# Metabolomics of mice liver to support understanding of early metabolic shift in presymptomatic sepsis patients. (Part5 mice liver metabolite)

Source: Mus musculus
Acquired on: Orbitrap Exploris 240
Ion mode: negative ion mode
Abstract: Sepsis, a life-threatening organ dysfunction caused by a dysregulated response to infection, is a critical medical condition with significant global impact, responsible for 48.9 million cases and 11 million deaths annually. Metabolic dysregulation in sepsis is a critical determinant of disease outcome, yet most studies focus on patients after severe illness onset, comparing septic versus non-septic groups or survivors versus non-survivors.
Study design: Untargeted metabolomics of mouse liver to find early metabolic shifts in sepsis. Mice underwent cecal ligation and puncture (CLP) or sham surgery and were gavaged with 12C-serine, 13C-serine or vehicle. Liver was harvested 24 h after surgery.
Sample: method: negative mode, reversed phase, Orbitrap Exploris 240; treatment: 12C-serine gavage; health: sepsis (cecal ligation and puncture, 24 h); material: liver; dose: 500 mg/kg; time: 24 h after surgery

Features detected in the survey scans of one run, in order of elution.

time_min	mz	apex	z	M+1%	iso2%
8.25	321.872	3.1e4	-	-	-
8.26	281.903	8.0e4	-	-	-
8.26	302.912	5.8e4	-	-	-
8.26	556.764	5.1e4	-	-	-
8.26	117.000	2.9e4	-	-	-
8.26	174.865	2.9e4	-	-	-
8.27	228.846	1.7e5	-	-	-
8.27	186.904	1.3e5	-	-	-
8.27	223.902	1.0e5	-	-	-
8.27	219.951	1.0e5	-	-	-
8.27	163.897	9.5e4	-	-	-
8.27	233.861	8.7e4	-	-	-
8.27	456.006	8.0e4	-	-	-
8.27	283.856	7.0e4	-	-	-
8.27	294.954	5.1e4	-	-	-
8.27	178.911	5.1e4	-	-	-
8.27	209.919	4.3e4	-	-	-
8.27	544.819	4.1e4	-	-	-
8.27	444.022	4.0e4	-	-	-
8.27	397.138	3.6e4	-	-	-
8.27	185.875	2.9e4	-	-	-
8.27	223.951	2.9e4	-	-	-
8.28	470.979	1.4e5	-	-	-
8.28	102.933	7.2e4	-	-	-
8.28	601.762	6.5e4	1	56	-
8.28	525.989	6.2e4	-	-	-
8.28	622.707	5.9e4	-	-	-
8.28	476.831	5.5e4	-	-	-
8.28	483.792	3.7e4	-	-	-
8.28	407.879	3.4e4	-	-	-
8.28	288.937	3.1e4	-	-	-
8.28	186.114	2.9e4	-	-	-
8.30	205.883	5.3e4	-	-	-
8.30	464.803	5.2e4	-	-	-
8.30	346.864	3.8e4	-	-	-
8.30	550.799	3.0e4	-	-	-
8.30	137.896	2.8e4	-	-	-
8.31	478.777	5.0e4	-	-	-
8.31	250.884	4.7e4	-	-	-
8.31	517.780	3.6e4	-	-	-
